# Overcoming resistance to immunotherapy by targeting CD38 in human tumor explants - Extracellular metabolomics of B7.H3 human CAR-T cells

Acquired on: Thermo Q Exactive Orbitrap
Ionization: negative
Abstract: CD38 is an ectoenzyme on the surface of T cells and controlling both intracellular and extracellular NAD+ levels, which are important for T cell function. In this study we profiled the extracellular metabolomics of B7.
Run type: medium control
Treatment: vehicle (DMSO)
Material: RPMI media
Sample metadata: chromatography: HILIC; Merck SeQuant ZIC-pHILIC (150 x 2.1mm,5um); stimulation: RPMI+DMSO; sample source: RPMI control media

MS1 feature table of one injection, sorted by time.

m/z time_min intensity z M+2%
173.957 2.64 3.2e5 - -
194.939 2.64 3.1e5 - -
91.030 2.64 3.0e5 - -
150.031 2.64 2.8e5 - -
90.010 2.64 2.8e5 - -
169.014 2.64 2.6e5 - -
184.062 2.64 2.6e5 - -
146.036 2.64 2.6e5 - -
335.222 2.66 3.0e5 - -
194.905 2.67 8.4e5 - -
239.019 2.67 5.8e5 - -
165.055 2.67 4.9e5 - -
182.082 2.67 4.4e5 - -
393.041 2.67 3.3e5 - -
143.071 2.67 2.6e5 - -
131.071 2.69 6.9e5 - -
74.025 2.69 6.8e5 - -
179.046 2.69 5.6e5 - -
321.091 2.69 4.4e5 - -
214.048 2.69 4.2e5 - -
129.019 2.71 1.5e6 - -
83.014 2.71 4.5e5 - -
200.092 2.71 4.1e5 - -
181.061 2.79 9.4e5 - -
154.998 2.79 8.0e5 - -
209.093 2.79 3.2e5 - -
144.030 2.81 9.5e5 - -
163.051 2.81 4.7e5 - -
217.035 2.81 4.3e5 - -
223.072 2.81 3.9e5 - -
212.056 2.83 5.0e5 - -
193.062 2.85 4.2e5 - -
226.017 2.87 1.7e6 - -
158.082 2.89 2.0e6 - -
139.007 2.89 1.8e6 - -
242.012 2.89 1.0e6 1 -
105.019 2.89 6.7e5 - -
84.009 2.89 6.4e5 - -
198.954 2.89 4.7e5 - -
136.040 2.89 3.6e5 - -
